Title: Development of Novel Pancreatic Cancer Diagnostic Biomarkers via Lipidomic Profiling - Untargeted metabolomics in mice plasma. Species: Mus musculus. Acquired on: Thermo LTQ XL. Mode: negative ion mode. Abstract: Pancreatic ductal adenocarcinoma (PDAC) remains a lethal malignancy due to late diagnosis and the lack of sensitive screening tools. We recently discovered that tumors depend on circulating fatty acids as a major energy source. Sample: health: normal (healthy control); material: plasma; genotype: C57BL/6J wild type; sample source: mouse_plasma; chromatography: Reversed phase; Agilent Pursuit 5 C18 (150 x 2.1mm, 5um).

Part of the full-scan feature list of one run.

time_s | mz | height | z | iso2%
122 | 236.1 | 1.9e5 | - | -
122 | 221.2 | 1.5e5 | - | -
122 | 351.1 | 8.8e4 | - | -
123 | 191.1 | 1.6e5 | - | -
123 | 329.2 | 8.5e4 | - | -
123 | 197.8 | 7.7e4 | - | -
126 | 233.9 | 1.7e5 | - | -
126 | 235.9 | 1.1e5 | - | -
126 | 239.1 | 6.6e4 | - | -
129 | 207.1 | 6.6e4 | - | -
131 | 390.2 | 5.7e5 | 1 | -
131 | 426.2 | 1.3e5 | - | -
134 | 235.2 | 1.6e5 | - | -
137 | 219.8 | 2.6e5 | - | -
137 | 221.8 | 1.8e5 | - | -
138 | 164.9 | 1.5e5 | - | -
138 | 166.9 | 4.6e4 | - | -
144 | 421.2 | 5.7e4 | - | -
145 | 213.1 | 7.5e4 | - | -
151 | 371.2 | 2.8e5 | 1 | -
151 | 132.9 | 4.4e4 | - | -
153 | 297.2 | 4.4e5 | 1 | -
153 | 265.1 | 2.3e5 | - | -
153 | 175.0 | 1.8e5 | - | -
153 | 103.0 | 1.4e5 | - | -
153 | 105.0 | 4.7e4 | - | -
153 | 208.1 | 4.4e4 | - | -
153 | 205.0 | 4.0e4 | - | -
154 | 313.2 | 5.5e4 | - | -
157 | 233.1 | 1.2e5 | - | -
161 | 233.2 | 2.0e5 | - | -
161 | 238.9 | 3.5e4 | - | -
161 | 189.0 | 3.4e4 | - | -
164 | 242.9 | 3.5e4 | - | -
165 | 181.0 | 3.7e4 | - | -
169 | 406.2 | 1.2e5 | - | -
169 | 309.2 | 8.8e4 | - | -
169 | 215.1 | 6.0e4 | - | -
170 | 239.2 | 4.8e5 | - | -
170 | 307.2 | 7.5e4 | - | -
172 | 369.1 | 9.0e4 | - | -
172 | 353.2 | 5.9e4 | - | -
173 | 311.2 | 1.8e6 | 1 | 4
173 | 379.2 | 1.2e5 | - | -
176 | 385.2 | 4.9e5 | 1 | -
183 | 377.2 | 2.2e5 | - | -
183 | 242.2 | 2.0e5 | - | -
183 | 198.1 | 1.5e5 | - | -
184 | 325.2 | 2.6e6 | 1 | -
186 | 391.3 | 9.2e6 | 1 | 3
186 | 427.3 | 7.6e5 | 1 | -
186 | 293.2 | 4.0e5 | - | -
186 | 449.3 | 3.6e5 | - | -
186 | 240.2 | 3.5e5 | - | -
186 | 429.3 | 2.4e5 | - | -
186 | 327.2 | 1.1e5 | - | -
187 | 214.2 | 3.7e5 | - | -
188 | 459.3 | 3.3e5 | - | -
189 | 253.2 | 7.8e5 | 1 | -
193 | 241.2 | 3.8e5 | - | -
193 | 309.2 | 7.9e4 | - | -
193 | 164.9 | 4.9e4 | - | -
194 | 250.1 | 7.2e5 | 1 | -
194 | 103.0 | 1.0e5 | - | -
195 | 175.0 | 1.6e5 | - | -
196 | 337.2 | 8.8e4 | - | -
197 | 339.2 | 2.8e6 | 1 | -
197 | 407.2 | 1.8e5 | - | -
197 | 397.2 | 6.6e4 | - | -
197 | 362.2 | 5.8e4 | - | -
200 | 341.2 | 1.3e5 | - | -
201 | 277.2 | 1.4e5 | - | -
201 | 256.2 | 9.9e4 | - | -
202 | 391.2 | 1.2e5 | - | -
202 | 267.2 | 3.6e5 | - | -
202 | 388.3 | 1.2e5 | - | -
203 | 417.2 | 1.9e5 | - | -
204 | 659.3 | 1.8e5 | 1 | -
205 | 433.2 | 1.0e5 | - | -
205 | 297.2 | 1.4e5 | - | -
206 | 321.2 | 1.2e6 | 1 | -
206 | 635.3 | 2.3e5 | 1 | -
206 | 611.3 | 2.6e5 | 1 | -
208 | 113.0 | 2.8e5 | - | -
208 | 169.0 | 1.3e5 | - | -
208 | 249.0 | 5.7e4 | - | -
209 | 485.3 | 1.8e5 | 1 | -
209 | 215.0 | 9.9e4 | - | -
210 | 243.2 | 1.8e5 | - | -
210 | 257.2 | 7.9e4 | - | -
211 | 103.0 | 6.6e4 | - | -
213 | 512.3 | 1.1e5 | - | -
213 | 473.3 | 4.2e5 | 1 | -
213 | 586.3 | 6.7e4 | - | -
213 | 489.3 | 6.2e4 | - | -
215 | 588.5 | 3.0e5 | 1 | -
215 | 452.3 | 7.4e4 | - | -
216 | 587.3 | 2.3e5 | - | -
216 | 562.3 | 3.1e5 | 1 | -
219 | 293.2 | 9.7e4 | - | -
220 | 271.2 | 9.2e4 | - | -
220 | 613.3 | 7.1e4 | - | -
220 | 538.3 | 4.1e5 | 1 | -
222 | 613.3 | 1.2e5 | - | -
222 | 269.2 | 2.0e5 | - | -
224 | 327.2 | 3.0e5 | - | -
224 | 303.2 | 3.7e5 | - | -
225 | 566.3 | 1.1e5 | - | -
225 | 554.3 | 1.1e5 | - | -
225 | 476.3 | 9.6e5 | 1 | -
225 | 279.2 | 4.2e5 | - | -
226 | 249.1 | 1.8e5 | - | -
227 | 169.0 | 8.1e4 | - | -
228 | 612.3 | 5.9e5 | 1 | -
228 | 271.2 | 9.0e4 | - | -
229 | 588.3 | 8.7e5 | 1 | -
229 | 524.3 | 8.4e5 | 1 | -
231 | 500.3 | 1.0e6 | 1 | -
231 | 295.2 | 4.0e5 | - | -
231 | 250.1 | 8.5e4 | - | -
232 | 564.3 | 3.4e6 | 1 | 5
232 | 504.3 | 2.7e5 | - | -
232 | 115.3 | 9.4e4 | - | -
232 | 284.2 | 2.7e5 | - | -
232 | 419.2 | 2.7e5 | - | -
232 | 240.2 | 1.4e5 | - | -
233 | 476.3 | 1.1e6 | 1 | -
233 | 554.3 | 1.2e5 | - | -
233 | 615.3 | 2.5e5 | - | -
233 | 415.2 | 1.4e5 | - | -
235 | 590.3 | 2.5e5 | - | -
236 | 542.3 | 9.7e4 | - | -
236 | 215.0 | 7.5e4 | - | -
237 | 614.3 | 7.8e4 | - | -
237 | 333.2 | 1.4e5 | - | -
239 | 257.2 | 7.5e4 | - | -
239 | 113.0 | 1.5e5 | - | -
240 | 363.2 | 1.4e5 | - | -
240 | 295.2 | 8.5e4 | - | -
241 | 566.3 | 6.4e5 | 1 | -
241 | 590.3 | 3.0e5 | - | -
241 | 319.2 | 9.6e4 | - | -
244 | 540.3 | 5.0e6 | 1 | -
244 | 335.2 | 6.6e5 | 1 | -
244 | 480.3 | 4.2e5 | - | -
244 | 478.3 | 1.7e5 | - | -
245 | 452.3 | 3.1e6 | 1 | -
245 | 377.3 | 7.1e5 | 1 | -
245 | 255.2 | 4.5e5 | - | -
245 | 542.3 | 2.5e5 | - | -
245 | 511.3 | 1.9e5 | - | -
245 | 376.3 | 1.8e5 | - | -
245 | 530.3 | 1.4e5 | - | -
246 | 417.2 | 2.9e5 | - | -
247 | 313.3 | 3.2e5 | - | -
247 | 285.2 | 2.5e5 | - | -
247 | 325.3 | 1.1e5 | - | -
248 | 297.2 | 3.8e5 | - | -
249 | 566.3 | 2.3e6 | 1 | 5
249 | 506.3 | 1.7e5 | - | -
250 | 173.0 | 1.9e5 | - | -
251 | 478.3 | 8.1e5 | 1 | -
251 | 281.2 | 1.5e5 | - | -
252 | 465.3 | 2.1e6 | 1 | -
253 | 271.2 | 1.3e6 | 1 | -
253 | 339.2 | 1.9e5 | - | -
253 | 377.3 | 4.5e5 | - | -
254 | 298.2 | 3.2e5 | - | -
254 | 433.3 | 3.2e5 | - | -
254 | 347.3 | 1.3e5 | - | -
255 | 277.2 | 2.4e5 | - | -
256 | 493.4 | 2.0e5 | - | -
257 | 436.3 | 1.3e5 | - | -
257 | 479.3 | 2.0e5 | - | -
257 | 349.2 | 1.7e5 | - | -
258 | 173.0 | 1.1e5 | - | -
259 | 447.3 | 1.2e6 | 1 | -
259 | 312.3 | 1.2e6 | - | -
259 | 268.2 | 6.1e5 | 1 | -
259 | 554.3 | 2.9e5 | - | -
259 | 297.2 | 2.5e5 | - | -
261 | 249.0 | 1.1e5 | - | -
262 | 113.0 | 4.1e5 | - | -
262 | 253.2 | 1.4e5 | - | -
262 | 526.3 | 1.2e5 | - | -
262 | 507.4 | 8.1e4 | - | -
263 | 325.3 | 9.0e4 | - | -
264 | 313.3 | 3.6e5 | - | -
264 | 327.2 | 2.4e6 | 1 | -
264 | 395.2 | 2.0e5 | - | -
264 | 283.2 | 1.9e5 | - | -
265 | 745.6 | 2.2e5 | 1 | -
265 | 191.0 | 3.8e5 | - | -
265 | 480.3 | 1.3e5 | - | -
266 | 669.6 | 3.5e5 | 1 | -
267 | 659.5 | 2.3e5 | - | -
268 | 303.2 | 6.1e5 | - | -
268 | 363.2 | 7.1e5 | - | -
269 | 349.3 | 8.7e5 | - | -
269 | 351.3 | 2.6e5 | - | -
